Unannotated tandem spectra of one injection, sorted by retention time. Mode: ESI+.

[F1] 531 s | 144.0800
strong (>30%): 117.1177 127.0422
medium (5-30%): 97.0582 98.1282 99.1079 100.1219 100.9904 112.1341 116.1172
weak (<5%): 84.9513 102.0747 109.1071

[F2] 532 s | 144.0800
strong (>30%): 117.1528 127.1673
medium (5-30%): 99.1188 101.0024 116.0912 128.1334
weak (<5%): 74.0997 94.9066 102.0344 121.1208

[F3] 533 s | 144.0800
strong (>30%): 99.0593 112.1503 117.1585 127.0781
medium (5-30%): 98.1200 101.0751 118.1482 126.0913
weak (<5%): 103.0106

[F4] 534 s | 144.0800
strong (>30%): 117.1213 127.0731
medium (5-30%): 102.1134 112.1416 114.1169 116.1437 126.1551 141.0340
weak (<5%): 99.9641 128.0723

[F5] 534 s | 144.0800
strong (>30%): 117.1461 127.0674
medium (5-30%): 99.1355 112.1526 116.1070 121.1605 126.1559
weak (<5%): 102.0306 107.0593 118.1330 127.9861

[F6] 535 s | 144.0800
strong (>30%): 112.0349 127.1166
medium (5-30%): 84.0962 98.1331 100.9816 113.0775 116.1578 117.0992 126.1425
weak (<5%): 56.0505 62.0757 81.0818 111.1353 128.8783

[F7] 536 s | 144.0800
strong (>30%): 112.1327 127.0477
medium (5-30%): 98.1141 99.0900 101.0102 115.0737
weak (<5%): 71.8873 99.9298 109.1169 113.0553 118.0303

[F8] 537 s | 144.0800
strong (>30%): 127.0912
medium (5-30%): 85.1203 101.0896 102.0612 111.0879 112.0656 115.1218 126.1114
weak (<5%): 95.8783 99.9859 103.1396 109.1110 113.0804 118.0409 119.1178 127.9609

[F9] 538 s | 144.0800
strong (>30%): 127.0669
medium (5-30%): 99.0579 101.0923 112.1454 116.1146 126.1184
weak (<5%): 100.0599 102.0861 109.1377 111.1391 115.1046 129.1498 130.0820

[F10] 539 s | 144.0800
strong (>30%): 112.1002 127.0535
medium (5-30%): 98.1080 99.1143 101.0618 116.1318 126.1395
weak (<5%): 83.0781 85.1184 86.0499 99.9152 102.0291 103.1425 109.1212 112.9854 115.1005 128.0195

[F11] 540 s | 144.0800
strong (>30%): 99.1374 127.0745
medium (5-30%): 84.0903 88.1223 98.1172 100.9762 116.1029 117.0492 126.1694
weak (<5%): 83.1030 85.0512 86.0475 100.0946 111.0953 113.0756 115.0626 128.1334 130.1210

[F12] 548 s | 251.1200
strong (>30%): 223.0285
medium (5-30%): 191.0075 204.9531 219.0145 233.1408
weak (<5%): 120.9410 167.1838 175.1141 193.1870 194.1697 195.1414 206.1833 207.0498 209.0677 215.1994 221.1485 236.1527 237.0085

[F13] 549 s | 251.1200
strong (>30%): 223.0283
medium (5-30%): 191.0904 204.9676 218.9821 233.2466
weak (<5%): 137.1835 177.1205 193.1563 194.2106 195.0649 206.2063 207.0569 208.0198 209.0524 215.1561 224.1326 236.1747 237.0729

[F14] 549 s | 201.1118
strong (>30%): 129.1114 183.1109
medium (5-30%): 111.1159 147.0913 169.0543
weak (<5%): 101.0976 145.1668 155.0594 157.1443 159.1297 160.1967 165.1378 171.1482 173.1299 184.0498 186.1486

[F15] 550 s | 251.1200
strong (>30%): 223.0194
medium (5-30%): 191.0480 204.9951 207.1378 219.0052 233.1556
weak (<5%): 175.0479 177.1897 193.2053 194.2394 195.1888 206.2473 208.0611 209.0414 215.2410 224.0158 236.1931 237.0819

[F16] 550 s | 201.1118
strong (>30%): 129.0881 183.1232
medium (5-30%): 111.1055 147.0906 169.0355 173.0964 186.1690
weak (<5%): 101.1116 144.9310 153.1105 155.0982 157.0180 158.1853 159.1791 165.0987 171.0971 184.0837 185.1786

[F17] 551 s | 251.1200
strong (>30%): 223.0108
medium (5-30%): 190.9218 205.0178 219.0033 233.1620
weak (<5%): 137.1210 167.1771 193.2071 194.1588 206.1800 207.0236 208.0980 209.0153 215.1825 221.2104 224.0062 236.1417 237.0706

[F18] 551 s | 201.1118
strong (>30%): 129.0481 183.1010
medium (5-30%): 111.0766 147.0550 169.0765 186.0740
weak (<5%): 101.0561 145.1867 153.1113 155.1136 157.0749 158.0991 159.0737 165.0752 170.9832 173.1336 184.1465 201.1120

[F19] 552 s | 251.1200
strong (>30%): 223.0053
medium (5-30%): 190.9621 204.9780 207.1443 218.9862 233.1128
weak (<5%): 163.0843 175.0638 193.1241 194.1382 195.1381 206.2039 208.1190 209.0192 215.1540 221.1420 236.0924 236.9941

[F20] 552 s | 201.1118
strong (>30%): 129.1036 183.1099
medium (5-30%): 111.0579 147.1388 168.9982 186.1455
weak (<5%): 145.1288 153.0741 155.1418 156.1086 157.0425 160.1723 165.1974 171.0243 172.1706 173.1560 184.0020

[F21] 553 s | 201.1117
strong (>30%): 129.0858 183.1235
medium (5-30%): 111.0952 147.0738 169.0317
weak (<5%): 88.1191 101.1261 153.1543 155.0781 157.0204 158.0592 159.1880 160.2085 165.1125 171.0557 173.1271 186.1039 201.1135

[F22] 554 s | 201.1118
strong (>30%): 129.0920 183.0702
medium (5-30%): 111.0950 147.1235 169.0573 186.1235
weak (<5%): 101.0982 153.1587 155.0553 156.1266 157.0034 159.1614 160.1225 165.0808 171.1253 173.1392 174.1056 184.0396

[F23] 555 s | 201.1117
strong (>30%): 129.0673 183.1081
medium (5-30%): 111.0991 147.0744 169.0676
weak (<5%): 101.0943 119.1581 141.1508 145.1483 153.1813 155.0265 156.1095 156.9928 159.1553 165.0199 171.0318 173.1014 186.1527

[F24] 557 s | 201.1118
strong (>30%): 129.0569 183.1080
medium (5-30%): 111.0871 147.0354 169.0599
weak (<5%): 119.1435 143.0796 145.0925 155.0156 157.0320 158.0905 159.1504 160.1333 165.1029 171.0898 173.0981 186.1255 186.9795

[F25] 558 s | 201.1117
strong (>30%): 129.0482 183.1076
medium (5-30%): 111.0687 147.0938 169.0827
weak (<5%): 143.0863 145.1875 153.1633 155.1225 157.0898 158.0308 159.1418 160.2097 165.1861 171.0339 173.0869 186.0958 201.1096

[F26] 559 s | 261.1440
strong (>30%): 243.1792 244.1605
medium (5-30%): 198.1041 229.0937
weak (<5%): 130.1603 148.0719 149.0463 161.1757 189.1616 203.1638 204.1739 215.1214 216.1341 217.0296 218.2035 225.1284 233.1940 245.0097

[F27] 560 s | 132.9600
strong (>30%): 89.0024
medium (5-30%): 87.0797 101.0698 105.1046
weak (<5%): 88.0698 89.9878 115.1120 119.0556

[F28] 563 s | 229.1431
strong (>30%): 129.1012 147.0745 211.1313
medium (5-30%): 111.0781 193.1419 201.0628
weak (<5%): 88.1090 141.1093 171.1326 183.0333 185.0638 186.1403 187.1550 197.0624 198.1440 199.0875 212.1432 214.1610

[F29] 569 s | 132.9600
strong (>30%): 88.9747
medium (5-30%): 87.1101 101.0362 105.0844
weak (<5%): 88.0909 90.0460 97.0984 115.0695

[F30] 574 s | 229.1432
strong (>30%): 129.1015 147.0796 211.1351
medium (5-30%): 111.0746 193.0750 196.9980
weak (<5%): 88.1130 101.1124 141.1485 183.0919 185.1869 186.1713 187.1070 199.0882 201.0709 212.1530 213.0042 214.1406

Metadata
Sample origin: Homo sapiens
Mass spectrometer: LTQ Orbitrap Velos (Thermo Scientific)
Run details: material: maternal plasma
Title: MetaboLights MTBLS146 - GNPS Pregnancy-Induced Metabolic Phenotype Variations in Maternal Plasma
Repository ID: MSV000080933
